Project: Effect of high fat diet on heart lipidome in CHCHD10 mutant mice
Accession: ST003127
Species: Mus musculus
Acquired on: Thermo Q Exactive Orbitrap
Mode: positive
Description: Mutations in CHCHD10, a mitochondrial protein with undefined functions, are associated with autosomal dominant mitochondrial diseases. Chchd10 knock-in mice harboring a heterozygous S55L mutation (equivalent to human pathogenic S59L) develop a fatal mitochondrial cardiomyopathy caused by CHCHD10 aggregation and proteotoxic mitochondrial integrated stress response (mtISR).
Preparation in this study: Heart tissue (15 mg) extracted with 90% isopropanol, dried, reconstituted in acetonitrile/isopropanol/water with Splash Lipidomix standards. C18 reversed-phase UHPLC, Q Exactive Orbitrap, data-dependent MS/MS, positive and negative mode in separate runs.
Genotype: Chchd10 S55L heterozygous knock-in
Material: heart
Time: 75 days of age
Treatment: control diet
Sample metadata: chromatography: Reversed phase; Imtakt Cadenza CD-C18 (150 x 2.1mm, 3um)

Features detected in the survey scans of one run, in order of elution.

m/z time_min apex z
906.598 14.58 9.9e5 1
930.603 14.58 4.9e5 1
724.543 14.58 4.4e5 -
621.487 14.58 2.9e5 1
730.482 14.58 2.8e5 -
784.486 14.60 3.5e6 1
800.460 14.60 9.9e5 1
790.572 14.60 4.3e5 -
387.288 14.60 3.3e5 1
1014.488 14.60 2.9e5 -
820.508 14.60 2.7e5 -
752.518 14.62 4.7e6 1
826.534 14.62 1.4e6 1
768.492 14.62 1.1e6 1
806.468 14.62 5.3e5 1
787.601 14.62 5.1e5 -
876.798 14.62 4.9e5 -
788.616 14.62 4.9e5 1
928.588 14.62 4.6e5 1
760.583 14.62 3.8e5 -
945.484 14.62 3.5e5 1
848.768 14.62 3.4e5 1
816.576 14.62 3.4e5 1
850.783 14.62 3.1e5 1
874.783 14.62 2.8e5 1
834.600 14.64 5.0e5 1
837.495 14.64 4.2e5 1
931.517 14.64 4.0e5 -
842.507 14.64 3.1e5 1
821.530 14.66 3.3e5 -
651.533 14.66 2.7e5 1
933.544 14.67 2.7e5 1
662.947 14.67 2.6e5 -
429.372 14.71 2.1e6 1
879.494 14.77 9.2e5 1
784.512 14.79 2.0e6 1
873.482 14.79 6.1e5 -
857.515 14.81 4.3e6 1
704.521 14.81 3.6e6 1
835.530 14.81 3.3e6 1
814.533 14.81 1.0e6 1
894.539 14.81 5.1e5 -
738.646 14.81 3.3e5 -
838.537 14.81 3.2e5 -
794.508 14.83 2.0e6 1
863.510 14.83 9.7e5 1
814.599 14.83 3.2e5 -
613.271 14.85 2.8e5 -
788.557 14.87 1.6e6 1
962.675 14.87 6.0e5 -
896.534 14.89 1.8e6 1
864.617 14.89 1.2e6 1
832.509 14.89 8.4e5 1
804.045 14.89 6.3e5 -
886.506 14.89 5.8e5 -
816.546 14.89 4.8e5 -
913.526 14.91 4.1e6 1
810.526 14.91 3.8e6 1
829.052 14.91 1.7e6 1
817.559 14.91 7.3e5 2
890.521 14.91 7.0e5 -
686.180 14.91 4.9e5 1
422.761 14.91 4.1e5 -
826.043 14.91 3.4e5 -
1015.483 14.93 3.9e5 -
734.570 14.93 3.3e5 -
961.673 14.95 6.1e5 -
888.511 14.95 4.5e5 -
1015.636 14.95 3.7e5 -
883.529 14.97 3.7e6 1
825.537 14.97 5.3e5 -
965.541 14.97 4.2e5 -
861.545 14.99 3.4e6 1
807.508 14.99 1.4e6 -
837.540 14.99 7.1e5 -
905.506 14.99 5.4e5 1
809.681 14.99 4.5e5 -
899.500 14.99 4.0e5 -
866.622 14.99 3.1e5 -
793.053 14.99 2.9e5 -
850.606 15.01 6.8e5 1
948.503 15.01 3.6e5 -
916.533 15.01 2.8e5 -
870.538 15.02 1.2e6 1
818.566 15.04 5.1e6 -
854.564 15.04 4.8e6 1
712.489 15.04 5.6e5 1
549.487 15.04 5.2e5 -
784.586 15.06 8.5e5 -
647.502 15.06 7.3e5 1
939.540 15.06 4.5e5 1
764.558 15.08 3.4e6 1
818.508 15.08 1.5e6 -
769.496 15.08 5.1e5 -
628.212 15.08 4.6e5 1
771.515 15.08 3.2e5 -
848.767 15.08 2.9e5 -
826.476 15.10 3.5e6 1
819.569 15.10 2.6e6 1
840.546 15.10 5.0e5 1
464.445 15.12 1.7e6 1
692.521 15.12 7.3e5 1
848.456 15.12 3.2e5 1
844.438 15.12 3.1e5 -
832.484 15.14 2.2e6 1
792.516 15.14 2.1e6 1
626.214 15.14 1.2e6 1
721.584 15.14 1.2e6 1
819.512 15.14 8.4e5 -
482.456 15.14 7.8e5 -
887.510 15.14 7.2e5 -
814.496 15.14 5.5e5 -
483.460 15.14 4.2e5 -
610.576 15.14 3.5e5 1
917.460 15.14 3.3e5 -
520.412 15.14 2.9e5 -
711.540 15.16 3.1e6 1
366.372 15.16 2.2e6 1
504.438 15.16 8.7e5 1
786.599 15.16 8.4e5 -
727.513 15.16 6.1e5 1
447.346 15.16 3.1e5 1
788.616 15.16 3.0e5 -
766.536 15.16 3.0e5 1
760.512 15.18 3.4e6 1
638.498 15.18 3.3e5 -
815.503 15.20 2.8e5 -
790.571 15.22 3.1e6 1
884.604 15.24 2.9e5 -
760.486 15.26 2.0e6 1
340.356 15.26 5.7e5 -
776.460 15.26 5.1e5 -
824.577 15.26 2.8e5 -
597.486 15.26 2.7e5 -
889.526 15.28 3.2e6 1
826.598 15.30 9.1e5 -
923.495 15.30 4.2e5 1
810.602 15.32 1.9e6 -
786.528 15.32 1.6e6 1
760.583 15.32 1.2e6 -
801.539 15.32 6.3e5 2
902.527 15.32 3.7e5 -
808.509 15.34 4.2e5 -
1184.840 15.36 1.2e6 2
841.623 15.36 9.1e5 -
738.539 15.36 7.2e5 -
827.607 15.36 5.8e5 -
852.557 15.37 4.5e6 1
872.534 15.37 2.0e6 -
937.677 15.37 1.2e6 1
1195.328 15.37 9.7e5 2
941.536 15.37 9.0e5 1
866.521 15.37 7.2e5 1
805.050 15.39 2.9e6 1
718.538 15.39 1.8e6 1
793.557 15.39 1.7e6 2
569.541 15.39 1.1e6 -
884.492 15.39 4.7e5 -
878.573 15.41 5.1e6 1
840.622 15.41 1.4e6 -
1184.338 15.41 9.1e5 -
846.596 15.41 6.2e5 -
891.532 15.41 5.2e5 -
762.507 15.43 2.8e6 1
861.544 15.43 2.3e6 1
601.518 15.45 5.5e6 1
862.507 15.45 5.9e5 -
991.637 15.45 4.0e5 -
883.532 15.47 2.0e6 1
337.273 15.47 2.8e5 -
882.598 15.49 4.5e6 1
688.489 15.49 1.0e6 1
905.503 15.49 7.8e5 -
760.561 15.49 4.8e5 -
924.503 15.49 3.1e5 -
704.523 15.51 5.5e5 1
838.534 15.51 5.4e5 1
724.629 15.51 5.3e5 -
844.580 15.51 3.4e5 -
747.516 15.53 4.4e6 1
664.528 15.53 3.7e5 1
788.612 15.53 3.4e5 -
791.480 15.55 1.1e6 1
715.574 15.55 9.7e5 1
906.593 15.55 9.4e5 1
785.468 15.55 9.1e5 1
569.363 15.55 6.1e5 1
928.591 15.55 4.7e5 -
651.533 15.55 3.9e5 -
871.544 15.55 3.1e5 -
1024.675 15.55 2.6e5 -
627.534 15.57 4.0e6 1
720.495 15.57 2.2e6 1
741.555 15.57 1.2e6 1
618.511 15.57 6.5e5 -
742.475 15.57 4.8e5 1
468.513 15.57 3.6e5 -
909.545 15.59 2.3e6 1
887.561 15.59 2.1e6 1
1167.702 15.59 9.2e5 1
